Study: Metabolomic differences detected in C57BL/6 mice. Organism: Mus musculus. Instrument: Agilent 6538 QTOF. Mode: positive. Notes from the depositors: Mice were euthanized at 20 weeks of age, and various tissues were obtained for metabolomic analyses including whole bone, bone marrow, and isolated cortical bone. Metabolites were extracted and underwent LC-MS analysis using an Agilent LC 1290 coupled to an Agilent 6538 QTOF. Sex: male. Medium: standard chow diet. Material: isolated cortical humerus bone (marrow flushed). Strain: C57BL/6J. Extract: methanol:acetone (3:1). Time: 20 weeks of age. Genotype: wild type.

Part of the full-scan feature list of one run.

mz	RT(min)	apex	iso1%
240.834	3.57	3.0e3	-
860.303	3.57	3.0e3	-
582.546	3.57	2.8e3	-
546.596	3.57	2.8e3	-
754.418	3.57	2.8e3	-
640.504	3.57	2.7e3	-
520.593	3.57	2.7e3	-
158.149	3.57	2.6e3	-
612.502	3.57	2.6e3	-
652.485	3.57	2.6e3	-
536.568	3.57	2.5e3	-
850.320	3.57	2.5e3	-
428.688	3.57	2.5e3	-
566.565	3.57	2.4e3	-
482.605	3.57	2.4e3	-
144.099	3.57	2.4e3	-
736.444	3.57	2.4e3	-
1064.168	3.57	2.4e3	-
1034.216	3.57	2.2e3	-
1182.087	3.57	2.2e3	-
1122.132	3.57	2.2e3	-
972.267	3.57	2.2e3	-
1124.124	3.57	2.1e3	-
1106.157	3.57	2.1e3	-
988.248	3.57	2.1e3	-
1004.223	3.57	2.1e3	-
418.652	3.57	2.1e3	-
412.710	3.57	2.0e3	-
594.526	3.57	2.0e3	-
1078.151	3.57	2.0e3	-
1238.047	3.57	1.9e3	-
402.682	3.57	1.9e3	-
616.580	3.57	1.9e3	-
1092.175	3.57	1.8e3	-
1032.223	3.57	1.8e3	-
974.266	3.57	1.8e3	-
1140.109	3.57	1.8e3	-
1062.184	3.57	1.7e3	-
1222.066	3.57	1.7e3	-
976.264	3.57	1.7e3	-
1268.045	3.57	1.5e3	-
146.115	3.59	8.2e3	-
306.736	3.59	7.3e3	-
170.850	3.59	4.3e3	-
712.434	3.59	4.0e3	-
862.301	3.59	3.9e3	-
696.457	3.59	3.8e3	-
864.297	3.59	3.8e3	-
654.477	3.59	3.8e3	-
496.579	3.59	3.5e3	-
756.416	3.59	3.5e3	-
622.527	3.59	3.4e3	-
890.300	3.59	3.3e3	-
872.333	3.59	3.3e3	-
874.327	3.59	3.2e3	-
564.572	3.59	3.2e3	-
596.521	3.59	3.1e3	-
730.406	3.59	3.0e3	-
906.276	3.59	2.9e3	-
694.466	3.59	2.9e3	-
490.637	3.59	2.9e3	-
656.480	3.59	2.8e3	-
774.388	3.59	2.8e3	-
902.285	3.59	2.7e3	-
698.459	3.59	2.7e3	-
720.468	3.59	2.6e3	-
418.659	3.59	2.6e3	-
662.518	3.59	2.5e3	-
424.651	3.59	2.5e3	-
790.361	3.59	2.5e3	-
444.661	3.59	2.5e3	-
668.457	3.59	2.5e3	-
900.329	3.59	2.3e3	-
1080.152	3.59	2.3e3	-
752.423	3.59	2.2e3	-
884.352	3.59	2.1e3	-
758.406	3.59	2.1e3	-
362.698	3.59	2.0e3	-
1198.061	3.59	2.0e3	-
1136.108	3.59	2.0e3	-
1096.124	3.59	2.0e3	-
1006.218	3.59	1.9e3	-
1036.172	3.59	1.9e3	-
1206.089	3.59	1.8e3	-
1020.201	3.59	1.8e3	-
1022.191	3.59	1.8e3	-
1200.059	3.59	1.8e3	-
364.695	3.59	1.7e3	-
986.250	3.59	1.7e3	-
1230.018	3.59	1.6e3	-
1186.032	3.59	1.5e3	-
1248.074	3.59	1.4e3	-
302.741	3.61	9.8e3	-
256.807	3.61	8.4e3	-
246.780	3.61	7.9e3	-
318.716	3.61	7.2e3	-
322.708	3.61	7.0e3	-
244.785	3.61	6.1e3	-
438.624	3.61	6.0e3	-
878.277	3.61	4.6e3	-
894.249	3.61	4.1e3	-
770.397	3.61	4.0e3	-
494.589	3.61	4.0e3	-
172.847	3.61	3.8e3	-
904.278	3.61	3.7e3	-
440.622	3.61	3.6e3	-
238.836	3.61	3.5e3	-
880.273	3.61	3.5e3	-
896.247	3.61	3.3e3	-
570.513	3.61	3.2e3	-
870.332	3.61	3.2e3	-
804.345	3.61	3.0e3	-
554.544	3.61	3.0e3	-
898.335	3.61	2.9e3	-
688.431	3.61	2.9e3	-
556.536	3.61	2.9e3	-
886.307	3.61	2.8e3	-
920.255	3.61	2.8e3	-
636.505	3.61	2.8e3	-
922.251	3.61	2.7e3	-
778.332	3.61	2.6e3	-
644.444	3.61	2.6e3	-
746.387	3.61	2.6e3	-
434.627	3.61	2.6e3	-
918.257	3.61	2.5e3	-
704.400	3.61	2.4e3	-
610.498	3.61	2.4e3	-
498.580	3.61	2.4e3	-
258.806	3.61	2.3e3	-
732.410	3.61	2.3e3	-
908.268	3.61	2.3e3	-
762.357	3.61	2.2e3	-
1038.171	3.61	2.1e3	-
1224.065	3.61	2.1e3	-
1271.991	3.61	2.0e3	-
748.383	3.61	2.0e3	-
936.228	3.61	2.0e3	-
924.252	3.61	1.9e3	-
1138.102	3.61	1.9e3	-
932.278	3.61	1.9e3	-
952.203	3.61	1.8e3	-
1048.196	3.61	1.8e3	-
380.666	3.61	1.8e3	-
1232.085	3.61	1.8e3	-
776.335	3.61	1.8e3	-
1180.089	3.61	1.6e3	-
1162.104	3.61	1.6e3	-
1210.073	3.61	1.5e3	-
304.735	3.64	1.3e4	-
254.810	3.64	8.2e3	-
454.602	3.64	5.1e3	-
452.602	3.64	5.0e3	-
262.754	3.64	4.1e3	-
446.658	3.64	3.8e3	-
670.455	3.64	3.4e3	-
714.432	3.64	3.2e3	-
638.498	3.64	3.1e3	-
260.757	3.64	3.1e3	-
338.683	3.64	3.1e3	-
772.386	3.64	3.0e3	-
830.345	3.64	2.7e3	-
562.574	3.64	2.7e3	-
786.367	3.64	2.6e3	-
510.556	3.64	2.6e3	-
628.476	3.64	2.6e3	-
456.599	3.64	2.5e3	-
470.571	3.64	2.4e3	-
324.704	3.64	2.3e3	-
450.606	3.64	2.2e3	-
744.383	3.64	2.2e3	-
914.309	3.64	2.1e3	-
706.487	3.64	2.1e3	-
802.344	3.64	2.0e3	-
948.255	3.64	1.9e3	-
930.286	3.64	1.9e3	-
312.771	3.64	1.8e3	-
1220.070	3.64	1.8e3	-
1216.029	3.64	1.5e3	-
436.623	3.66	4.9e3	-
512.554	3.66	3.3e3	-
186.827	3.66	3.3e3	-
586.489	3.66	3.2e3	-
580.541	3.66	3.0e3	-
659.210	3.66	2.6e3	-
378.667	3.66	2.5e3	-
514.556	3.66	2.4e3	-
308.731	3.66	2.2e3	-
680.479	3.66	2.1e3	-
916.303	3.66	1.9e3	-
351.956	3.66	1.5e3	-
627.265	3.68	9.3e3	29
643.235	3.68	8.6e3	32
1125.640	3.68	3.9e3	53
582.302	3.68	3.5e3	-
653.267	3.68	3.0e3	-
362.692	3.68	1.6e3	-
764.443	3.68	1.5e3	-
244.779	3.70	5.2e3	-
637.295	3.70	2.9e3	-
314.767	3.70	1.8e3	-
